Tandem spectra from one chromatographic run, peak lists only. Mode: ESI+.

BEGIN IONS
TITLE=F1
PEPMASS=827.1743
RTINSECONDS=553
167.0539 11
207.0274 14
223.0670 12
225.0391 8
237.0799 9
239.0701 7
259.9460 6
267.0046 13
267.9955 6
281.0512 13
285.0143 7
286.0154 9
299.0619 22
300.0639 6
341.0952 11
356.0668 8
371.0999 8
372.1022 12
374.1022 7
400.9790 8
421.1637 6
429.0901 13
448.1234 6
503.1018 7
506.0825 7
550.0619 6
765.1503 7
782.1443 7
783.1757 10
823.2578 35
824.0131 6
824.2436 38
825.1279 17
825.1703 12
825.2519 56
827.1692 100
END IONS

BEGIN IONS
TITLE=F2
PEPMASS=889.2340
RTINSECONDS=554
91.0570 9
147.0675 12
149.0453 36
167.0560 39
207.0334 11
221.0854 16
225.0429 52
226.0446 12
239.0957 86
240.0977 17
241.0950 9
267.0005 19
268.9843 8
281.0500 10
283.0324 13
285.0102 34
287.0090 7
295.1053 14
299.0622 81
300.0641 21
301.0616 9
313.1152 7
342.9988 9
344.9782 10
355.0705 100
356.0721 31
357.0677 19
359.0298 50
360.0308 13
361.0278 11
373.0800 9
415.0368 12
418.9963 10
429.0902 99
430.0898 39
431.0870 21
END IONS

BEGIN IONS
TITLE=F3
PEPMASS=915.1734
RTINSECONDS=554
149.0434 3
167.0586 3
175.9858 2
212.9152 2
225.0434 3
227.0404 2
227.9273 2
229.9221 4
243.9400 2
245.9388 5
247.9318 8
250.9138 3
285.0105 5
299.0635 7
300.0618 3
321.9310 2
326.9651 2
356.0745 3
357.0660 2
358.0667 3
359.0278 3
371.0978 2
372.1051 2
401.9857 3
402.9825 2
419.9916 2
489.0582 2
580.1094 2
655.1388 2
677.9836 4
789.9964 3
911.2869 3
912.2177 2
913.2138 2
913.2645 2
915.1729 100
END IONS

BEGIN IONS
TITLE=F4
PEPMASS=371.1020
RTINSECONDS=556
91.0572 53
109.0668 7
123.1128 4
147.0672 4
151.0240 8
151.0468 5
167.0373 4
167.0568 13
169.0619 5
171.0983 4
206.9928 6
209.0044 6
214.9964 4
223.0199 5
225.0399 9
226.0391 4
243.0145 6
250.9688 4
266.9980 20
268.9790 37
281.0544 14
282.0523 6
283.0331 5
284.0353 10
285.0115 94
285.9730 6
286.0086 38
287.0002 8
299.0620 29
300.0395 4
303.0231 12
305.0249 8
355.0699 100
356.0690 41
357.0698 16
371.1040 6
END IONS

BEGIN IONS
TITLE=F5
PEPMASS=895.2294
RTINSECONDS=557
91.0571 19
147.0660 16
149.0451 43
150.0460 15
167.0565 65
168.0570 20
221.0846 18
225.0436 66
226.0432 29
227.0404 23
239.0958 100
240.0963 45
241.0930 39
266.9989 16
283.0343 13
285.0117 42
286.0104 15
287.0074 16
295.1041 14
296.1011 13
299.0621 82
300.0627 39
301.0615 52
344.9769 14
355.0708 91
356.0709 61
357.0684 87
358.0686 29
359.0290 51
360.0284 28
361.0261 39
429.0893 74
430.0903 79
431.0869 99
432.0883 38
433.0840 16
END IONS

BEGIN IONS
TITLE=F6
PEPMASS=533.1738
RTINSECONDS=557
91.0576 6
223.0619 5
225.0439 4
266.9987 3
268.9850 4
281.2968 26
282.2790 100
283.2872 5
299.0644 6
299.3043 27
326.9610 8
327.9638 3
344.9770 41
345.9763 12
346.9721 7
359.0255 11
361.0410 3
415.0366 79
416.0374 27
417.0352 21
418.0360 6
431.0702 6
432.0703 4
433.0588 4
531.4841 11
END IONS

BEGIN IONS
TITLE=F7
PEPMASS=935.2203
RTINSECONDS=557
101.0717 3
225.0431 4
931.2229 100
932.2247 89
933.2240 50
935.2197 7
END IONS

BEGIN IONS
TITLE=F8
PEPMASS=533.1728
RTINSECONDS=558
281.2955 17
282.2799 100
283.2835 6
299.3070 15
344.9780 8
345.9781 3
415.0363 11
416.0376 3
417.0435 3
531.4847 6
END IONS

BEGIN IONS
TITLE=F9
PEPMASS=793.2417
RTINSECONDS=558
149.0435 6
167.0551 5
221.0856 5
225.0436 10
237.0822 6
239.0907 6
267.0057 6
283.0280 4
285.0092 7
286.0129 4
287.9993 5
299.0637 11
300.0598 8
301.0614 7
344.9930 5
355.0615 7
356.0703 8
357.0683 5
371.1056 5
418.9933 7
429.0935 7
491.0501 5
492.0644 6
559.5123 4
564.0851 4
565.0766 7
580.1060 4
581.1108 5
582.0941 4
789.2399 7
789.3328 4
790.2234 10
790.2735 9
791.2125 13
791.2836 14
793.2387 100
END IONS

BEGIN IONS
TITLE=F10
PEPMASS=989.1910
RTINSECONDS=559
80.9480 6
87.0560 3
147.0661 3
149.0430 6
167.0585 8
207.0344 2
225.0396 3
225.0656 2
226.0460 2
297.0814 3
299.0639 6
300.0791 2
345.9764 2
355.0737 4
359.0314 3
371.1033 5
372.1023 4
402.9887 3
416.0439 2
419.9713 3
477.0001 2
563.0852 3
565.0783 4
579.1115 5
581.1097 4
656.1456 3
929.2392 11
930.2233 8
931.2357 8
932.2300 7
933.2214 4
985.3185 3
986.2432 3
987.2526 6
987.3038 7
989.1897 100
END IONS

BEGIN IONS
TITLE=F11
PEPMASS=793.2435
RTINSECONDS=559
91.0562 4
100.1101 5
125.0887 5
167.0533 7
225.0405 16
226.0400 5
237.0837 8
266.9972 4
281.0512 6
285.0085 9
286.0094 5
287.0052 6
299.0667 19
300.0545 13
326.9624 5
344.9835 6
355.0698 15
357.0726 5
371.1030 6
400.9864 5
419.9992 10
420.9968 5
489.0461 6
490.0533 9
491.0482 6
504.1290 6
507.0872 5
566.0842 5
789.1998 11
789.2712 17
789.3196 6
790.2085 32
790.2999 6
791.2128 25
791.2771 13
793.2434 100
END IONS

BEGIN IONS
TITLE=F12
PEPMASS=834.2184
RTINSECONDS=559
91.0598 20
149.0468 28
167.0576 28
223.0616 32
225.0439 91
227.0408 13
237.0811 19
239.0936 27
266.9980 19
268.9740 16
281.0518 29
285.0087 49
286.0110 18
299.0595 83
300.0605 23
301.0591 13
355.0735 76
356.0734 19
357.0667 23
359.0273 44
360.0308 21
371.1024 100
372.1006 29
373.0958 19
374.1006 13
415.0345 15
429.0873 32
430.0922 15
445.1231 26
446.1278 15
637.0972 13
639.0982 13
653.1240 20
655.1266 21
831.3311 42
832.3142 17
END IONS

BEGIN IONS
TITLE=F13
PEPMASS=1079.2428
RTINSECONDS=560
149.0414 3
167.0455 1
191.0811 1
223.0660 4
224.0691 2
225.0448 5
226.0448 3
281.0546 1
285.0102 3
287.0078 2
297.0824 2
299.0657 9
300.0616 4
301.0678 3
302.0582 1
341.0163 2
355.0695 7
356.0768 4
357.0703 3
358.0671 1
359.0226 2
360.0257 1
361.0287 2
371.1022 4
372.1017 5
373.1042 3
419.0071 1
429.0902 4
430.0908 2
433.0584 1
445.1181 2
446.1231 2
447.1169 2
1061.2236 1
1077.3024 4
1079.2445 100
END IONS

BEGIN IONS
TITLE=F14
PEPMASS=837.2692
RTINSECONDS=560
167.0557 6
223.0626 6
225.0411 9
226.0479 4
239.0708 4
239.0959 4
240.9470 3
266.9981 3
267.9979 3
281.0527 7
285.0100 11
286.0117 4
299.0627 15
300.0639 5
311.1006 4
344.9749 5
355.0724 13
356.0721 4
357.0662 5
359.0265 7
371.0999 14
372.1086 4
373.0945 7
374.0971 4
385.1116 4
430.0903 5
431.0943 4
445.1226 5
565.0690 4
654.1324 5
655.1155 4
656.1147 3
833.2816 17
834.2814 19
835.2983 20
837.2697 100
END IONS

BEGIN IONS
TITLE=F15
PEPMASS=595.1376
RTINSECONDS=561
149.0442 10
167.0551 10
191.0005 6
207.0331 16
209.0140 11
223.0635 50
225.0421 60
226.0428 8
227.0273 15
239.0936 10
240.9483 4
248.9909 4
265.0208 7
267.0030 22
268.9780 8
281.0511 23
282.0506 6
283.0311 12
284.0302 9
285.0097 23
286.0132 4
287.0103 4
297.0833 24
298.0854 7
299.0620 100
300.0615 33
301.0610 12
355.0713 73
356.0695 30
357.0731 12
358.0679 6
359.0284 5
371.1050 5
373.0778 6
415.0394 6
417.0368 4
END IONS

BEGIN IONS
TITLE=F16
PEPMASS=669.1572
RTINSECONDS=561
91.0570 12
149.0427 15
167.0547 12
191.0035 7
207.0330 16
209.0118 10
223.0641 35
224.0627 10
225.0441 54
226.0438 9
227.0204 12
227.0420 8
239.0975 10
266.9997 23
267.9980 7
281.0500 18
283.0307 9
285.0109 23
286.0114 15
297.0824 21
298.0820 7
299.0627 77
300.0630 23
301.0591 16
355.0704 100
356.0728 28
357.0685 24
358.0764 7
359.0281 21
361.0280 9
371.1004 44
372.1054 8
373.0844 7
429.0886 22
430.0891 13
431.0911 9
END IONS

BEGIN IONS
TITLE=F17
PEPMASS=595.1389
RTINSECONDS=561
91.0576 8
149.0437 5
167.0594 11
191.0009 8
207.0326 11
209.0125 9
223.0639 27
224.0652 6
225.0438 89
226.0419 10
227.0255 18
228.0211 6
229.0048 7
239.0922 4
249.9870 4
265.0220 5
266.9973 23
267.9985 6
268.9819 10
281.0508 12
282.0523 6
283.0337 11
284.0310 4
285.0121 24
297.0844 21
298.0854 7
299.0633 100
300.0611 25
301.0587 15
302.0575 5
355.0702 50
356.0712 20
357.0691 10
416.0396 5
419.0001 7
419.9945 7
END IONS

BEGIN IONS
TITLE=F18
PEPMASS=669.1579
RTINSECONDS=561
149.0435 20
207.0343 7
209.0083 9
223.0638 40
224.0643 14
225.0429 54
227.0258 12
227.0426 15
239.0954 9
240.0948 7
248.9900 7
267.0001 23
268.0021 7
268.9760 14
281.0507 20
283.0317 24
285.0124 38
286.0089 21
297.0811 15
299.0653 74
300.0646 15
301.0616 12
302.0659 8
355.0721 100
356.0728 36
357.0667 35
359.0306 30
360.0298 11
361.0219 10
371.1025 47
372.1063 10
373.0975 12
429.0905 46
430.0872 13
431.0841 11
667.2835 12
END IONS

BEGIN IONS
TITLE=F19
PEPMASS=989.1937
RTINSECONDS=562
149.0459 7
167.0566 4
224.0657 3
225.0458 4
239.0975 5
267.0070 4
285.0085 4
299.0584 8
301.0586 3
344.9772 3
355.0721 8
356.0725 5
357.0698 5
359.0259 3
371.1027 5
400.9813 3
401.9779 3
415.0312 3
418.9959 6
431.0777 2
445.1201 3
447.1187 4
489.0517 4
490.0538 3
506.0877 2
564.0656 3
638.1000 2
654.1228 3
656.1147 2
929.2373 4
930.2358 3
985.3005 3
986.2918 3
986.3494 3
987.2708 5
989.1902 100
END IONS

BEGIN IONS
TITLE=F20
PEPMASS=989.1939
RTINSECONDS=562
148.0681 3
149.0446 6
167.0535 3
223.0654 4
225.0441 4
227.0336 3
285.0117 5
297.0837 4
299.0605 4
300.0613 3
326.9662 4
344.9796 6
355.0732 6
356.0742 5
357.0694 3
359.0235 4
371.0997 5
372.1027 3
402.9695 4
420.0031 4
445.1262 4
460.9539 4
489.0621 3
503.1151 3
505.0900 3
549.0124 3
929.2302 4
930.2427 4
931.2274 5
985.2357 4
985.3080 3
986.3351 4
987.2026 3
987.2797 11
987.3563 4
989.1935 100
END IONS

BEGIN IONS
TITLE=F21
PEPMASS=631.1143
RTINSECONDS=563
80.9485 2
83.0944 1
109.1002 5
123.0839 2
127.1132 1
133.9669 2
142.9950 1
186.9956 1
208.0262 2
213.0035 2
240.1009 2
253.8821 1
266.9875 1
270.9864 1
295.0542 2
295.1521 1
299.0540 2
301.0261 1
327.1992 1
359.0331 1
371.0950 2
402.9594 2
430.0830 1
458.9604 2
462.0898 2
477.0029 2
510.0205 1
533.9755 2
555.4091 1
627.4944 2
627.8984 1
628.4675 1
628.5223 1
629.2047 7
629.5088 1
631.1124 100
END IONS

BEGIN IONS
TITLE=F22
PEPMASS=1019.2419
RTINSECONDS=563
101.0715 3
163.1010 2
181.0704 2
215.9835 1
223.0663 4
225.0452 3
237.0761 2
239.0677 3
267.0023 3
285.0099 2
287.0131 2
299.0574 5
300.0658 2
301.0632 4
344.0031 2
355.0733 4
356.0717 5
357.0663 2
358.0681 2
359.0294 4
361.0255 2
371.1001 4
374.0912 2
429.0980 2
430.0837 2
431.0986 3
445.1172 4
447.1186 2
449.1145 2
504.1175 3
1015.3046 3
1016.2689 2
1016.3322 2
1017.2538 6
1017.3373 2
1019.2380 100
END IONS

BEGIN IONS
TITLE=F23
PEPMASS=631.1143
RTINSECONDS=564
109.1036 2
110.1175 1
123.9387 1
132.9701 1
195.0085 1
209.0204 1
215.9991 2
224.0724 1
225.0369 1
250.8497 1
284.0202 1
285.0354 2
286.0068 1
293.0878 1
322.9791 1
324.9944 1
327.1281 1
344.9626 2
349.0132 1
352.4311 1
355.0703 1
359.0434 1
373.0624 1
375.0669 1
401.0176 1
429.0866 1
463.1201 1
487.8669 1
502.0938 1
566.1017 1
588.0640 1
626.4157 1
628.2444 2
629.4902 1
629.5518 2
631.1124 100
END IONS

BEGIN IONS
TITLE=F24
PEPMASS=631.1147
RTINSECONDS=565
109.1017 1
148.0633 1
153.1179 1
170.0308 1
190.9020 1
192.0375 1
207.0081 1
207.0261 1
225.0445 1
239.0977 1
241.2438 1
277.1106 1
281.0526 1
299.0631 1
344.9783 1
355.1083 1
360.0374 1
409.2232 1
414.7977 1
418.9891 1
419.9893 1
566.8873 1
615.4490 1
615.8627 1
620.6238 1
628.2363 1
629.2557 1
631.1143 100
END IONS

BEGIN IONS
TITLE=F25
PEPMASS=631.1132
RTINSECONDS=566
140.0670 1
147.0664 1
149.0450 1
153.9677 1
167.0559 1
217.0515 1
225.0426 1
225.1166 1
227.0230 1
239.0940 1
265.1009 1
266.0205 1
275.1551 1
281.0514 1
283.0161 1
300.0671 1
314.9226 1
320.1649 1
339.7789 1
346.9789 1
355.0640 1
358.9336 1
406.9616 1
418.9982 1
429.0894 1
445.0844 1
464.0034 1
475.0145 1
489.0458 1
495.0547 1
541.0338 1
544.3780 1
626.0589 1
626.5739 1
628.1633 1
631.1138 100
END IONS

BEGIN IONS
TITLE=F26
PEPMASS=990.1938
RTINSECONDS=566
80.9464 4
101.0731 3
124.0883 3
125.0811 4
149.0450 3
167.0478 4
225.0399 4
239.0946 4
266.8778 2
299.0602 3
323.2033 2
324.9911 3
342.0197 3
355.0738 2
403.9744 3
415.1955 3
417.0385 4
418.9917 2
420.9374 2
429.0883 2
536.9330 3
563.0719 4
722.1971 3
753.1570 3
775.5758 2
929.2183 6
930.2259 6
931.2201 3
933.3078 2
980.6620 3
986.2441 3
986.3029 5
987.2867 12
988.2879 14
988.3826 3
990.1950 100
END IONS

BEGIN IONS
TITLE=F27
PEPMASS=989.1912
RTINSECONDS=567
75.0463 1
103.9499 2
147.0690 1
148.0647 1
149.0443 4
204.0619 1
211.0227 1
223.0654 1
225.0419 3
239.0937 3
280.0619 1
281.0598 2
299.0653 3
343.0122 2
355.0737 1
356.0649 2
359.0701 1
360.0354 2
371.0909 2
419.0311 2
429.0820 3
563.0716 2
657.3132 1
713.0992 2
929.2285 4
930.2122 3
931.2405 3
931.6605 2
945.2107 1
985.1851 2
985.3104 5
986.2235 3
986.3002 3
987.2531 8
987.3124 8
989.1934 100
END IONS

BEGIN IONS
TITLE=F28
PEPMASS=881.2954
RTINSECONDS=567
91.0580 3
117.0535 2
151.0417 2
199.0743 2
211.9960 2
227.0377 2
237.0782 3
240.0942 2
281.0566 2
289.0042 2
299.0631 4
300.1057 2
305.0216 3
357.0804 4
359.0110 2
429.0956 4
436.1125 3
480.9578 3
566.0446 3
567.0475 4
637.1116 4
639.1003 4
737.1907 3
738.2065 4
777.0016 3
823.2288 2
834.8126 3
839.2374 5
851.2517 2
877.2858 7
878.2610 4
878.3030 6
879.2628 8
879.3167 9
879.5582 3
881.2946 100
END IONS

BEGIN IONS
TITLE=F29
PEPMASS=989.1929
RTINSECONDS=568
107.9709 1
149.0477 2
151.0456 2
192.9828 1
222.1943 1
225.0495 3
227.0414 1
239.0975 2
265.0171 1
285.0128 1
299.0616 4
355.0700 3
356.0672 1
360.0215 1
371.1026 2
462.9544 1
503.1120 1
505.0928 2
534.9814 1
549.0386 1
566.0742 2
637.0984 1
643.0834 1
715.1044 1
729.1541 2
765.1938 1
929.2191 1
931.2122 2
952.1945 1
985.2845 5
986.2046 1
986.3026 2
986.3406 3
987.0164 2
987.2803 9
989.1921 100
END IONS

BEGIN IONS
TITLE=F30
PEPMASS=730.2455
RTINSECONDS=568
207.0693 4
223.0654 10
225.0470 4
237.0803 100
238.0807 25
239.0776 9
311.0970 4
END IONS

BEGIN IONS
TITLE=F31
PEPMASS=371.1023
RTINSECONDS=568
91.0579 35
133.0879 8
135.0135 7
137.0940 9
152.9678 10
169.0541 9
178.9691 8
192.9802 8
195.9696 8
196.9668 9
205.0351 7
209.0092 17
212.9966 15
241.9452 7
267.9974 18
268.9792 32
270.9677 16
274.2332 8
283.0341 17
285.0110 100
286.0135 25
287.0105 12
295.9684 9
299.0257 9
299.0585 22
300.0661 9
303.0249 14
310.9936 8
326.0264 9
344.9699 8
348.8986 9
355.0715 88
356.0665 48
357.0730 12
358.0791 7
369.2628 13
END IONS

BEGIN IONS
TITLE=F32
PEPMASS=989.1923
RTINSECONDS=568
101.0724 1
149.0431 1
167.0568 2
223.0697 1
225.0478 1
239.0944 1
240.0995 1
285.0089 1
299.0602 3
300.0635 1
301.0598 1
344.9835 1
346.9709 1
355.0712 3
356.0745 1
357.0669 1
359.0363 1
371.1064 1
372.1048 1
373.0918 1
420.9902 1
429.0911 2
430.0895 1
431.0880 1
460.9561 1
551.0314 1
639.0858 1
654.1223 1
712.1135 1
713.1038 1
930.2173 2
985.3147 3
986.2261 1
986.3148 3
987.2750 5
989.1919 100
END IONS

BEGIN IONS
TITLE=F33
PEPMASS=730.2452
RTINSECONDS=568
181.0722 3
223.0636 12
237.0793 100
238.0803 26
239.0760 10
311.1011 5
312.0988 3
END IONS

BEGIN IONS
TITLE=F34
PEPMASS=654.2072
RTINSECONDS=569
149.0471 14
167.0553 22
209.0184 8
221.0873 10
223.0650 48
224.0655 15
225.0429 63
226.0443 20
227.0231 10
239.0959 21
240.0925 13
266.9964 18
268.9839 11
281.0511 15
283.0282 10
285.0081 38
286.0133 14
287.0099 13
297.0827 27
299.0630 96
300.0649 26
301.0642 16
344.9792 8
355.0695 100
356.0718 50
357.0663 29
359.0269 11
371.1025 20
372.0995 13
373.0907 11
403.9689 8
415.0368 11
418.9926 16
475.0077 10
489.0563 13
577.1236 10
END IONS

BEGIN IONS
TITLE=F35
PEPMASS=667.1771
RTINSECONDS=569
147.0642 19
149.0435 19
167.0567 36
182.9702 13
207.0338 18
225.0438 41
227.0239 16
239.0948 49
240.0922 13
266.9998 30
268.9803 17
281.0534 14
283.0310 12
285.0117 38
286.0066 11
297.0790 19
299.0614 61
300.0608 24
326.9651 13
341.0167 19
342.9943 16
344.9779 12
355.0701 100
356.0707 29
357.0653 30
359.0273 69
360.0271 23
361.0287 18
371.1013 19
372.1077 13
373.0836 15
429.0908 75
430.0821 20
431.0811 15
489.0501 18
489.0883 11
END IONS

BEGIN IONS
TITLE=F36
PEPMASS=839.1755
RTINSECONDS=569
207.0311 4
223.0637 15
224.0633 4
225.0445 13
226.0449 4
227.0385 4
267.0038 3
281.0507 4
285.0114 4
286.0119 4
297.0818 8
298.0832 3
299.0625 19
300.0635 8
301.0605 8
355.0689 15
356.0708 12
357.0696 10
359.0305 4
360.0282 4
361.0285 3
371.1021 24
372.1030 19
373.0995 16
374.0998 4
429.0905 6
430.0922 4
431.0938 3
445.1216 10
446.1206 7
447.1165 8
448.1168 4
835.2298 3
836.2230 9
837.2660 18
839.1760 100
END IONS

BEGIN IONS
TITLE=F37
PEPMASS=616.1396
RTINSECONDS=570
91.0576 6
149.0469 11
150.0469 4
167.0538 4
169.0552 3
223.0892 4
239.0952 8
240.0949 10
241.0939 9
242.0931 7
267.9985 6
268.9913 5
269.9890 5
270.9752 4
285.0165 6
287.0131 6
288.0034 5
299.0600 5
300.0572 8
301.0655 10
302.0566 6
355.0705 10
356.0717 25
357.0675 32
358.0706 25
359.0644 8
374.1037 4
403.9761 4
418.0349 6
420.9920 4
421.9871 5
492.0521 7
580.1346 4
613.1768 14
614.1849 8
616.1416 100
END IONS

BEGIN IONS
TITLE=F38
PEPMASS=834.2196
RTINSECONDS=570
149.0439 6
167.0557 8
207.0325 10
209.0132 6
223.0635 39
224.0635 8
225.0443 53
226.0453 11
227.0273 5
265.0220 4
266.9994 15
268.9817 6
281.0512 18
283.0333 14
285.0108 37
286.0096 11
297.0828 23
298.0857 6
299.0621 74
300.0629 18
301.0590 8
355.0707 49
356.0723 20
357.0690 10
359.0292 17
360.0308 5
371.1019 100
372.1038 34
373.0970 19
429.0878 19
430.0891 8
445.1213 32
446.1201 11
447.1152 9
503.1057 5
834.2176 7
END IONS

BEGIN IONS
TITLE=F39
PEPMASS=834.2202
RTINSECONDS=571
149.0453 9
167.0540 7
207.0333 15
209.0127 10
223.0637 55
224.0656 11
225.0433 79
226.0448 16
227.0364 7
266.9988 22
268.9809 8
281.0504 19
282.0506 7
283.0323 17
285.0108 46
286.0108 13
287.0082 9
297.0840 25
298.0849 6
299.0629 83
300.0615 26
301.0587 15
341.0188 7
355.0705 63
356.0714 26
357.0695 14
359.0281 22
360.0303 6
371.1017 100
372.1016 33
373.0967 19
429.0902 25
430.0904 7
445.1204 34
446.1227 10
447.1206 6
END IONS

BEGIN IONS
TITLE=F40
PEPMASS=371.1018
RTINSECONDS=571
91.0565 43
95.0881 6
109.0667 8
149.0489 6
151.0378 5
194.9972 8
196.9771 13
209.0153 5
212.9817 5
214.9840 8
225.0404 9
227.0526 5
229.0002 10
248.9870 15
254.9733 5
265.0161 7
267.0019 26
267.0385 6
268.9782 55
269.9808 5
270.9712 9
281.0664 5
283.0270 20
284.0316 6
284.9676 6
285.0100 93
286.0100 12
287.0080 17
299.0635 31
300.0664 7
301.0548 6
303.0217 8
355.0687 100
356.0710 33
357.0728 25
369.2856 5
END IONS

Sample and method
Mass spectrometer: maXis
Method: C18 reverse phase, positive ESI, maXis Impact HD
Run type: blank
Data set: HMP cultures full set
